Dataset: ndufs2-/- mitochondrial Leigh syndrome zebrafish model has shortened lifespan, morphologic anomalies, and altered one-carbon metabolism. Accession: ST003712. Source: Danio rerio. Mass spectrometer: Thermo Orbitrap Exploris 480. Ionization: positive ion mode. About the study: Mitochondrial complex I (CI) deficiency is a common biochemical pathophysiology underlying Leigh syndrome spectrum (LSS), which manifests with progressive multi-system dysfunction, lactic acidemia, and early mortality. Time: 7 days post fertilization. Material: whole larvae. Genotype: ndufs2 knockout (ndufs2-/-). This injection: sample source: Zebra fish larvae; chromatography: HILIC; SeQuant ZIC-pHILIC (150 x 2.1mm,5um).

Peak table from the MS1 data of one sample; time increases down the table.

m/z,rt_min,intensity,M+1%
152.055,6.10,1.2e6,-
245.162,6.10,9.9e5,14
151.062,6.10,9.8e5,-
158.129,6.10,4.2e5,-
292.176,6.10,3.1e5,-
188.055,6.10,2.2e5,-
188.074,6.10,1.6e5,-
211.106,6.10,1.6e5,-
118.065,6.10,1.1e5,-
339.105,6.10,9.7e4,-
323.078,6.10,9.2e4,-
236.150,6.13,1.2e6,9
205.132,6.13,7.8e5,9
118.123,6.13,5.4e5,-
249.062,6.13,4.0e5,-
114.055,6.13,2.3e5,-
102.055,6.13,2.1e5,-
150.977,6.13,1.5e5,-
151.058,6.13,1.4e5,-
242.091,6.13,1.4e5,-
194.023,6.13,1.3e5,-
213.102,6.13,1.1e5,-
309.070,6.13,9.3e4,-
181.029,6.15,1.5e6,-
166.073,6.15,8.0e5,-
216.081,6.15,2.7e5,-
265.036,6.15,2.5e5,-
226.117,6.15,2.4e5,-
207.125,6.15,1.7e5,-
265.178,6.15,1.6e5,-
232.050,6.15,1.4e5,-
177.132,6.15,1.3e5,-
175.108,6.15,1.1e5,-
298.032,6.15,1.1e5,-
411.126,6.15,1.0e5,-
195.012,6.15,9.3e4,-
254.032,6.15,9.1e4,-
149.019,6.15,9.0e4,-
140.002,6.18,8.7e5,-
184.065,6.18,1.6e5,-
282.058,6.18,1.5e5,-
208.170,6.18,1.5e5,-
550.815,6.18,1.1e5,-
224.126,6.18,1.1e5,-
228.099,6.20,2.7e5,-
222.006,6.20,1.2e5,-
184.046,6.20,8.9e4,-
98.976,6.20,8.5e4,-
181.029,6.22,1.8e6,-
260.076,6.22,1.3e6,9
158.013,6.22,4.0e5,-
111.092,6.22,2.3e5,-
187.127,6.22,2.0e5,-
228.135,6.22,1.3e5,-
206.078,6.22,1.2e5,-
371.120,6.25,4.5e5,-
104.993,6.25,3.8e5,-
302.061,6.25,3.8e5,-
281.079,6.25,1.9e5,-
226.119,6.25,1.8e5,-
479.139,6.25,1.7e5,-
494.066,6.25,1.6e5,-
318.038,6.25,1.5e5,-
184.181,6.25,1.3e5,-
224.089,6.25,1.3e5,-
318.035,6.25,1.2e5,-
276.050,6.27,9.7e5,-
659.185,6.27,4.7e5,-
296.056,6.27,3.9e5,-
688.164,6.27,1.8e5,-
227.103,6.27,1.7e5,-
170.166,6.27,1.4e5,-
158.166,6.27,1.1e5,-
115.087,6.27,9.1e4,-
240.110,6.30,1.4e6,11
280.079,6.30,1.3e6,10
278.066,6.30,7.5e5,-
198.081,6.30,7.4e5,-
433.115,6.30,6.3e5,-
894.221,6.30,6.0e5,43
909.194,6.30,5.5e5,38
224.129,6.30,5.3e5,-
201.095,6.30,3.7e5,-
690.131,6.30,3.6e5,-
517.336,6.30,2.7e5,-
559.648,6.30,2.7e5,-
174.059,6.30,2.5e5,-
614.218,6.30,2.1e5,-
149.024,6.30,2.0e5,-
575.623,6.30,2.0e5,-
786.698,6.30,1.6e5,-
182.032,6.30,1.6e5,-
136.022,6.30,1.5e5,-
803.175,6.30,1.4e5,-
210.113,6.30,1.2e5,-
235.105,6.30,1.2e5,-
135.085,6.30,8.6e4,-
205.101,6.32,1.9e6,-
198.093,6.32,9.4e5,-
198.095,6.32,9.1e5,-
262.092,6.32,7.7e5,-
455.093,6.32,7.2e5,18
198.102,6.32,4.3e5,-
198.074,6.32,3.6e5,-
288.229,6.32,3.5e5,-
419.135,6.32,3.5e5,-
221.067,6.32,3.5e5,-
154.098,6.32,3.0e5,-
630.196,6.32,3.0e5,-
195.123,6.32,2.7e5,-
567.636,6.32,2.6e5,-
471.071,6.32,2.5e5,-
660.179,6.32,1.7e5,-
795.186,6.32,1.6e5,-
82.052,6.32,1.3e5,-
658.194,6.32,1.1e5,-
155.082,6.34,1.7e6,7
212.092,6.34,1.3e6,13
674.156,6.34,1.1e6,34
233.132,6.34,1.1e6,14
877.245,6.34,1.0e6,55
167.049,6.34,6.0e5,-
462.118,6.34,4.1e5,-
166.055,6.34,3.2e5,-
198.060,6.34,2.9e5,-
198.107,6.34,2.8e5,-
433.124,6.34,2.4e5,-
195.066,6.34,2.3e5,-
677.166,6.34,2.2e5,76
636.187,6.34,2.0e5,-
855.250,6.34,2.0e5,-
268.133,6.34,1.6e5,-
556.638,6.34,1.5e5,-
219.098,6.34,1.4e5,-
669.179,6.34,1.3e5,-
495.060,6.34,1.3e5,-
925.168,6.34,1.2e5,-
197.883,6.34,1.2e5,-
280.097,6.34,9.1e4,-
166.052,6.37,7.7e5,-
116.069,6.37,7.5e5,-
239.107,6.37,6.2e5,-
455.098,6.37,5.5e5,-
198.104,6.37,3.6e5,-
337.137,6.37,3.1e5,-
141.066,6.37,2.6e5,-
198.120,6.37,2.4e5,-
236.039,6.37,2.1e5,-
275.998,6.37,1.9e5,-
198.054,6.37,1.8e5,-
198.114,6.37,1.6e5,-
198.038,6.37,1.5e5,-
330.088,6.37,1.4e5,-
652.177,6.37,1.2e5,-
477.088,6.39,1.7e6,21
658.182,6.39,1.4e6,-
893.219,6.39,1.4e6,-
306.082,6.39,8.1e5,-
198.062,6.39,4.6e5,-
915.213,6.39,4.0e5,-
239.088,6.39,3.5e5,-
684.204,6.39,2.7e5,-
160.046,6.39,2.7e5,-
418.141,6.39,2.6e5,-
685.154,6.39,2.5e5,90
187.108,6.39,1.7e5,-
178.061,6.39,1.7e5,-
372.199,6.39,1.6e5,-
1112.282,6.39,1.6e5,-
696.150,6.41,1.2e6,37
157.080,6.41,8.6e5,-
335.121,6.41,7.1e5,-
712.124,6.41,5.5e5,-
162.051,6.41,4.9e5,-
241.104,6.41,3.2e5,-
931.187,6.41,2.9e5,-
260.024,6.41,2.8e5,-
291.131,6.41,2.8e5,-
503.162,6.41,2.8e5,-
370.183,6.41,2.8e5,-
296.146,6.41,2.7e5,-
237.041,6.41,2.6e5,-
220.119,6.41,2.6e5,-
783.689,6.41,2.4e5,65
357.103,6.41,2.4e5,-
351.098,6.41,2.4e5,-
220.066,6.41,2.3e5,-
136.043,6.41,2.1e5,-
160.061,6.41,2.0e5,-
226.777,6.41,2.0e5,-
157.074,6.41,1.9e5,-
217.119,6.41,1.7e5,-
163.133,6.41,1.6e5,-
747.574,6.41,1.5e5,-
198.291,6.41,1.4e5,-
164.092,6.41,1.1e5,-
439.132,6.44,1.5e6,22
284.100,6.44,1.3e6,-
322.056,6.44,8.5e5,-
493.062,6.44,6.8e5,-
194.118,6.44,6.0e5,-
160.097,6.44,5.5e5,-
83.061,6.44,3.9e5,-
235.129,6.44,3.4e5,-
226.776,6.44,3.3e5,-
160.035,6.44,3.0e5,-
257.136,6.44,3.0e5,-
693.141,6.44,2.4e5,-
799.546,6.44,2.1e5,-
270.149,6.44,2.0e5,-
447.108,6.44,1.7e5,-
471.080,6.44,1.7e5,-
450.184,6.44,1.5e5,-
222.077,6.44,1.4e5,-
200.077,6.44,1.3e5,-
680.176,6.46,9.5e5,26
150.067,6.46,3.9e5,-
899.239,6.46,3.6e5,-
259.029,6.46,2.9e5,-
213.124,6.46,2.3e5,-
685.204,6.46,1.6e5,-
317.146,6.46,1.6e5,-
93.045,6.46,1.5e5,-
704.580,6.46,1.2e5,-
202.108,6.46,1.1e5,-
157.098,6.46,1.1e5,-
785.590,6.46,9.9e4,-
274.000,6.49,7.8e5,14
159.113,6.49,2.6e5,-
220.073,6.49,2.3e5,-
192.123,6.49,2.1e5,-
204.087,6.49,1.9e5,-
586.619,6.49,1.6e5,-
780.555,6.49,1.4e5,-
134.072,6.49,1.4e5,-
639.094,6.49,1.1e5,-
87.044,6.51,1.6e6,-
198.082,6.51,1.3e6,-
455.106,6.51,7.8e5,21
198.076,6.51,5.6e5,-
418.154,6.51,5.1e5,-
130.159,6.51,4.6e5,-
279.094,6.51,4.2e5,-
316.151,6.51,3.0e5,-
95.061,6.51,2.9e5,-
144.102,6.51,2.7e5,-
453.140,6.51,2.1e5,-
124.087,6.51,2.0e5,-
100.076,6.51,1.9e5,-
200.049,6.51,1.9e5,-
290.139,6.51,1.6e5,-
242.285,6.51,1.4e5,-
274.275,6.51,1.3e5,-
198.097,6.53,5.9e5,-
250.052,6.53,4.9e5,-
178.123,6.53,2.5e5,-
178.062,6.53,2.2e5,-
288.204,6.53,1.8e5,-
172.134,6.56,2.3e5,-
792.592,6.56,8.4e4,-
601.336,6.56,8.4e4,-
259.130,6.58,1.7e6,16
171.150,6.58,1.6e6,-
295.123,6.58,1.3e6,17
143.082,6.58,5.5e5,-
186.149,6.58,2.1e5,-
201.160,6.58,2.1e5,-
204.136,6.58,1.3e5,-
188.129,6.58,1.2e5,-
177.143,6.58,9.1e4,-
132.066,6.61,8.5e5,-
217.155,6.61,4.1e5,-
184.145,6.61,3.1e5,-
185.129,6.61,2.3e5,-
184.181,6.61,1.4e5,-
186.113,6.61,1.4e5,-
94.045,6.61,1.1e5,-
300.011,6.61,1.1e5,-
117.075,6.63,8.3e5,-
146.166,6.63,7.7e5,-
288.156,6.63,3.1e5,-
115.123,6.63,3.0e5,-
152.107,6.63,2.6e5,-
179.118,6.63,2.2e5,-
164.074,6.63,1.6e5,-
265.178,6.63,1.5e5,-
147.048,6.63,1.2e5,-
315.985,6.63,1.2e5,-
296.056,6.63,9.9e4,-
105.074,6.63,9.7e4,-
157.134,6.63,9.6e4,-
119.090,6.65,1.8e6,-
230.159,6.65,6.1e5,-
158.154,6.65,4.2e5,-
182.068,6.65,1.5e5,-
318.035,6.65,1.3e5,-
222.059,6.65,1.1e5,-
146.082,6.68,9.7e5,6
124.025,6.68,3.4e5,-
148.134,6.68,1.8e5,-
111.092,6.68,1.6e5,-
225.088,6.68,1.4e5,-
262.979,6.68,1.2e5,-
184.057,6.68,1.0e5,-
160.902,6.68,9.8e4,-
227.044,6.68,8.8e4,-
189.124,6.70,5.5e5,-
260.198,6.70,3.2e5,-
211.070,6.70,2.8e5,-
230.187,6.70,2.1e5,-
247.005,6.70,1.6e5,-
144.928,6.70,1.5e5,-
207.125,6.70,1.5e5,-
179.116,6.70,9.1e4,-
262.177,6.70,9.0e4,-
121.069,6.70,8.9e4,-
158.022,6.70,8.6e4,-
142.035,6.72,6.7e5,14
201.073,6.72,6.2e5,17
189.087,6.72,5.7e5,-
199.040,6.72,4.8e5,-
104.993,6.72,4.0e5,-
203.016,6.72,1.7e5,-
199.192,6.72,1.5e5,-
206.078,6.72,1.5e5,-
136.112,6.72,1.3e5,-
222.006,6.72,1.2e5,-
129.103,6.72,1.1e5,-
218.990,6.72,1.1e5,-
233.051,6.72,9.9e4,-
120.967,6.72,8.4e4,-
140.002,6.75,1.1e6,-
189.124,6.75,8.2e5,10
184.063,6.75,5.3e5,-
441.236,6.75,3.7e5,25
208.170,6.75,1.8e5,-
103.039,6.75,1.7e5,-
224.089,6.75,1.6e5,-
206.028,6.75,1.4e5,-
124.087,6.75,1.4e5,-
170.166,6.75,1.3e5,-
200.024,6.75,1.1e5,-
155.155,6.75,8.4e4,-
178.134,6.77,1.2e6,10
184.095,6.77,4.6e5,-
200.069,6.77,4.1e5,-
211.106,6.77,1.7e5,-
384.077,6.77,1.7e5,-
135.048,6.77,1.4e5,-
102.092,6.77,1.3e5,-
463.218,6.77,1.2e5,-
227.080,6.77,1.1e5,-
184.046,6.77,1.0e5,-
96.045,6.77,1.0e5,-
257.125,6.77,9.8e4,-
239.103,6.77,9.0e4,-
139.051,6.80,1.0e6,-
428.125,6.80,3.1e5,-
258.109,6.80,2.8e5,-
286.054,6.80,2.0e5,-
450.106,6.80,1.5e5,-
192.025,6.80,1.3e5,-
207.999,6.80,1.2e5,-
280.050,6.80,1.0e5,-
302.028,6.80,8.6e4,-
226.046,6.82,9.0e5,9
123.044,6.82,7.7e5,7
158.013,6.82,4.0e5,-
119.049,6.82,3.2e5,-
283.127,6.82,2.8e5,-
90.092,6.82,2.1e5,-
566.200,6.82,1.8e5,-
305.099,6.82,1.7e5,-
787.606,6.82,1.7e5,-
401.103,6.82,1.1e5,-
244.119,6.82,1.1e5,-
426.152,6.82,1.1e5,-
164.067,6.82,9.5e4,-
305.109,6.82,8.9e4,-
445.147,6.82,8.8e4,-
136.076,6.84,1.9e6,8
147.044,6.84,9.0e5,10
206.103,6.84,5.4e5,-
242.020,6.84,3.8e5,-
162.117,6.84,3.3e5,-
225.135,6.84,1.9e5,-
407.107,6.84,1.4e5,-
429.102,6.84,1.2e5,-
91.054,6.84,1.1e5,-
445.076,6.84,1.0e5,-
323.110,6.84,9.6e4,-
280.061,6.84,9.4e4,-
230.248,6.84,9.3e4,-
610.164,6.84,9.1e4,-
164.093,6.87,6.6e5,10
87.044,6.87,2.4e5,-
264.072,6.87,2.1e5,-
114.066,6.87,1.5e5,-
140.054,6.87,1.4e5,-
183.079,6.87,1.2e5,-
